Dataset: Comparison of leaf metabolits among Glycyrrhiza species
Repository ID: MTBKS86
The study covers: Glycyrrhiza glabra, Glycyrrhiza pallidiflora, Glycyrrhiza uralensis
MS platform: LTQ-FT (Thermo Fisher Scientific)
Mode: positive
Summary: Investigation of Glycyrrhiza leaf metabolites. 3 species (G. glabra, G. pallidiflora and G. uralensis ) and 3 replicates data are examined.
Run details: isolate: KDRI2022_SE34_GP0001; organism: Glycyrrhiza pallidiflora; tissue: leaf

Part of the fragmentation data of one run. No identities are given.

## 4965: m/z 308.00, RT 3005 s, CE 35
175.04 ... 9
180.13 ... 4
202.08 ... 30
208.08 ... 7
209.17 ... 10
216.01 ... 2
223.06 ... 3
238.06 ... 3
244.03 ... 93
245.07 ... 13
265.94 ... 55
279.99 ... 100

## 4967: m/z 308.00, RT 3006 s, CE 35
175.02 ... 9
180.08 ... 3
202.00 ... 30
208.05 ... 7
209.10 ... 9
216.14 ... 3
222.93 ... 2
237.94 ... 3
244.07 ... 92
245.12 ... 12
265.97 ... 53
280.02 ... 100

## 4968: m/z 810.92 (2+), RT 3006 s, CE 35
665.91 ... 9
666.57 ... 5
679.88 ... 32
680.48 ... 22
722.63 ... 13
727.76 ... 5
736.57 ... 100
737.46 ... 5
787.90 ... 11
788.51 ... 8
793.19 ... 7
994.46 ... 4
1065.51 ... 8
1066.55 ... 4
1164.50 ... 17
1165.57 ... 8
1221.53 ... 7
1222.62 ... 4

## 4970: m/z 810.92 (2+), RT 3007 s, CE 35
666.11 ... 24
679.81 ... 51
680.50 ... 46
722.41 ... 12
723.02 ... 11
727.64 ... 6
736.32 ... 100
736.96 ... 88
788.10 ... 33
793.22 ... 13
801.63 ... 6
994.57 ... 7
1065.50 ... 15
1066.49 ... 7
1164.55 ... 30
1165.58 ... 16
1221.57 ... 12
1222.57 ... 8

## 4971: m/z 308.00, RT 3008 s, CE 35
174.99 ... 10
180.09 ... 3
201.98 ... 31
208.08 ... 8
209.13 ... 8
216.12 ... 2
222.95 ... 3
237.90 ... 3
244.08 ... 100
245.06 ... 13
265.93 ... 51
280.01 ... 100

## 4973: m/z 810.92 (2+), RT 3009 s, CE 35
308.21 ... 2
666.08 ... 13
679.86 ... 33
680.49 ... 22
722.67 ... 14
727.74 ... 5
736.63 ... 100
788.10 ... 20
792.77 ... 2
793.53 ... 7
801.68 ... 2
994.50 ... 4
1065.53 ... 7
1066.53 ... 4
1164.54 ... 15
1165.54 ... 10
1221.56 ... 6
1222.60 ... 3

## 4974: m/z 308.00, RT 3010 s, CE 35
175.00 ... 8
180.09 ... 4
201.97 ... 29
208.09 ... 7
209.11 ... 10
222.98 ... 3
238.06 ... 3
244.07 ... 94
245.06 ... 13
265.94 ... 44
280.01 ... 100

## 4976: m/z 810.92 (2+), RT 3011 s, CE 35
665.84 ... 12
666.45 ... 11
679.81 ... 44
680.46 ... 43
722.36 ... 14
723.03 ... 14
727.64 ... 7
736.34 ... 100
737.03 ... 84
788.09 ... 32
792.97 ... 9
793.64 ... 10
1065.44 ... 12
1066.53 ... 6
1164.51 ... 28
1165.58 ... 19
1221.53 ... 12
1222.62 ... 7

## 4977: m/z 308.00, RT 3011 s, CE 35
175.01 ... 9
180.22 ... 3
201.98 ... 30
208.10 ... 7
209.18 ... 10
216.00 ... 2
222.99 ... 3
237.99 ... 3
244.07 ... 95
245.09 ... 14
265.95 ... 42
279.97 ... 100

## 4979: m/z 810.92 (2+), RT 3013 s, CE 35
666.11 ... 13
679.86 ... 35
680.53 ... 24
722.63 ... 15
727.74 ... 5
736.58 ... 100
737.44 ... 12
787.81 ... 10
788.43 ... 8
793.25 ... 7
801.61 ... 3
994.44 ... 4
1065.51 ... 8
1066.46 ... 4
1164.54 ... 19
1165.58 ... 11
1221.62 ... 9
1222.60 ... 5

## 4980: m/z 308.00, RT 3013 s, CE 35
175.02 ... 10
180.07 ... 4
202.09 ... 29
208.08 ... 8
209.09 ... 10
216.12 ... 2
222.95 ... 3
238.01 ... 3
244.06 ... 92
245.11 ... 13
266.05 ... 38
280.06 ... 100
290.19 ... 2

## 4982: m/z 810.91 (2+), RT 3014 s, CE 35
665.88 ... 11
666.55 ... 20
679.86 ... 44
680.54 ... 78
722.45 ... 14
723.13 ... 20
728.13 ... 10
736.43 ... 100
737.04 ... 97
787.89 ... 19
788.56 ... 19
793.34 ... 13
994.52 ... 9
1065.54 ... 15
1164.60 ... 37
1165.59 ... 21
1221.60 ... 14
1222.59 ... 9

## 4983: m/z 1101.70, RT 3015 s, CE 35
339.26 ... 7
391.31 ... 3
485.29 ... 19
486.23 ... 9
504.35 ... 5
514.24 ... 3
598.33 ... 4
607.30 ... 10
632.27 ... 3
647.30 ... 32
665.28 ... 100
745.38 ... 4
891.38 ... 7
892.43 ... 7
970.56 ... 6
988.42 ... 4
1043.43 ... 18
1083.60 ... 35

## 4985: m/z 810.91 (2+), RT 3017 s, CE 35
308.11 ... 2
666.07 ... 15
679.87 ... 33
680.49 ... 20
722.64 ... 13
728.12 ... 2
736.63 ... 100
788.11 ... 17
792.83 ... 3
793.66 ... 6
801.77 ... 3
994.46 ... 4
1065.47 ... 7
1066.50 ... 4
1164.57 ... 16
1165.58 ... 9
1221.57 ... 6
1222.60 ... 4

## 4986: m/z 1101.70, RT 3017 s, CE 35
339.23 ... 6
391.26 ... 3
485.30 ... 21
486.22 ... 7
504.30 ... 5
514.31 ... 3
607.37 ... 10
632.34 ... 3
647.29 ... 29
665.28 ... 100
745.29 ... 3
891.41 ... 8
892.45 ... 6
970.44 ... 5
988.53 ... 4
1043.41 ... 17
1073.59 ... 4
1083.56 ... 33

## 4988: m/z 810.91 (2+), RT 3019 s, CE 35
666.06 ... 12
680.04 ... 58
680.95 ... 5
722.35 ... 9
723.04 ... 6
727.70 ... 6
736.58 ... 100
737.46 ... 8
788.08 ... 13
793.33 ... 8
794.16 ... 4
994.48 ... 4
1065.54 ... 7
1164.51 ... 21
1165.57 ... 11
1166.52 ... 4
1221.60 ... 6
1222.71 ... 4

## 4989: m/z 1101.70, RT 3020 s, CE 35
339.26 ... 6
372.29 ... 3
391.29 ... 3
485.29 ... 18
486.29 ... 8
504.32 ... 4
598.28 ... 3
607.28 ... 10
632.31 ... 3
647.30 ... 29
665.29 ... 100
745.27 ... 4
891.37 ... 6
892.47 ... 6
970.37 ... 5
988.55 ... 5
1043.44 ... 19
1083.55 ... 31

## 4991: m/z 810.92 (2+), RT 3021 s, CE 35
665.90 ... 14
666.51 ... 12
679.86 ... 50
680.54 ... 42
722.44 ... 12
723.07 ... 9
727.63 ... 7
736.37 ... 100
736.98 ... 74
788.12 ... 29
793.56 ... 14
994.42 ... 8
1065.47 ... 13
1066.59 ... 6
1164.53 ... 28
1165.58 ... 17
1221.53 ... 13
1222.57 ... 8

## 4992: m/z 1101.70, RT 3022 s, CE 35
339.34 ... 5
391.25 ... 3
485.33 ... 19
486.26 ... 9
504.29 ... 5
598.41 ... 4
607.28 ... 10
632.40 ... 3
647.32 ... 30
665.27 ... 100
745.30 ... 3
891.44 ... 8
892.39 ... 6
970.54 ... 5
988.47 ... 3
1043.43 ... 18
1073.44 ... 3
1083.57 ... 33

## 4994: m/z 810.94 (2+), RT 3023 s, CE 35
308.21 ... 5
666.07 ... 23
679.84 ... 48
680.46 ... 46
722.65 ... 25
727.75 ... 11
736.37 ... 100
737.02 ... 78
788.15 ... 32
793.26 ... 19
801.62 ... 5
994.42 ... 7
1065.46 ... 12
1066.49 ... 7
1164.52 ... 30
1165.56 ... 18
1221.59 ... 13
1222.63 ... 8

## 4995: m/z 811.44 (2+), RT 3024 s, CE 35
666.20 ... 13
679.91 ... 27
680.55 ... 33
722.43 ... 6
723.10 ... 10
727.80 ... 4
736.66 ... 100
737.51 ... 14
788.17 ... 17
793.29 ... 8
794.12 ... 4
801.82 ... 5
1065.53 ... 6
1066.53 ... 4
1164.56 ... 16
1165.56 ... 11
1221.54 ... 6
1222.60 ... 5

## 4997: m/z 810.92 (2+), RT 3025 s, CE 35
666.09 ... 27
667.00 ... 6
679.86 ... 51
680.50 ... 69
722.36 ... 11
723.06 ... 17
728.15 ... 9
736.40 ... 100
737.03 ... 90
788.13 ... 37
793.61 ... 14
994.56 ... 6
1065.51 ... 14
1066.51 ... 9
1164.55 ... 31
1165.56 ... 19
1221.58 ... 13
1222.59 ... 10

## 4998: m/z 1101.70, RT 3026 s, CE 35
339.15 ... 6
391.30 ... 3
485.31 ... 20
486.24 ... 8
504.32 ... 4
598.35 ... 3
607.31 ... 9
632.40 ... 3
647.30 ... 29
665.36 ... 100
745.30 ... 3
891.41 ... 7
892.38 ... 5
970.49 ... 5
988.52 ... 4
1043.38 ... 18
1073.57 ... 3
1083.57 ... 29

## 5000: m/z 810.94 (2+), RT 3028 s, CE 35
666.07 ... 13
680.08 ... 51
681.00 ... 4
722.44 ... 7
723.12 ... 7
727.77 ... 5
736.59 ... 100
737.45 ... 8
788.11 ... 19
793.20 ... 8
801.66 ... 4
994.50 ... 4
1065.48 ... 8
1066.45 ... 4
1164.51 ... 17
1165.56 ... 11
1221.59 ... 8
1222.58 ... 4

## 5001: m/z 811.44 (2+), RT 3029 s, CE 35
308.21 ... 2
666.45 ... 13
680.36 ... 47
681.41 ... 4
723.05 ... 13
728.09 ... 4
737.00 ... 100
788.47 ... 16
789.30 ... 2
793.65 ... 10
802.17 ... 4
995.54 ... 3
1065.50 ... 2
1066.55 ... 4
1164.58 ... 5
1165.57 ... 15
1166.62 ... 5
1222.62 ... 7

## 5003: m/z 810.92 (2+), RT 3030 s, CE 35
456.14 ... 4
666.02 ... 22
679.85 ... 50
680.51 ... 42
722.61 ... 23
728.03 ... 8
736.38 ... 100
737.00 ... 77
788.11 ... 30
793.45 ... 11
801.68 ... 7
994.40 ... 6
1065.44 ... 13
1066.50 ... 6
1164.56 ... 27
1165.53 ... 16
1221.55 ... 10
1222.55 ... 9

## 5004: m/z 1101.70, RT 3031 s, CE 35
339.17 ... 6
372.28 ... 3
485.31 ... 21
486.31 ... 8
504.27 ... 5
514.24 ... 3
598.37 ... 3
607.25 ... 11
632.39 ... 4
647.31 ... 32
665.30 ... 100
891.42 ... 7
892.49 ... 6
970.48 ... 6
988.48 ... 4
1043.41 ... 18
1073.52 ... 3
1083.59 ... 34

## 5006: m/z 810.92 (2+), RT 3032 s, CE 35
666.05 ... 25
680.04 ... 82
680.98 ... 9
722.70 ... 22
727.74 ... 10
736.38 ... 100
737.00 ... 73
788.13 ... 31
793.20 ... 12
794.13 ... 4
801.47 ... 4
994.45 ... 6
1065.47 ... 12
1066.44 ... 6
1164.54 ... 28
1165.55 ... 15
1221.65 ... 13
1222.62 ... 8

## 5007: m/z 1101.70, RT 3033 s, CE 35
339.28 ... 6
391.35 ... 3
485.31 ... 20
486.28 ... 7
504.37 ... 4
598.22 ... 3
607.27 ... 8
632.32 ... 3
647.30 ... 29
665.29 ... 100
834.37 ... 3
891.35 ... 6
892.42 ... 8
970.41 ... 5
988.47 ... 3
1043.39 ... 20
1073.49 ... 3
1083.58 ... 30

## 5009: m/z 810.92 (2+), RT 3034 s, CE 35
308.27 ... 2
666.09 ... 14
680.12 ... 50
722.64 ... 13
728.00 ... 4
736.65 ... 100
787.90 ... 9
788.64 ... 9
792.82 ... 3
793.56 ... 7
801.61 ... 4
994.50 ... 4
1065.49 ... 6
1066.51 ... 3
1164.51 ... 15
1165.54 ... 10
1221.54 ... 7
1222.61 ... 4
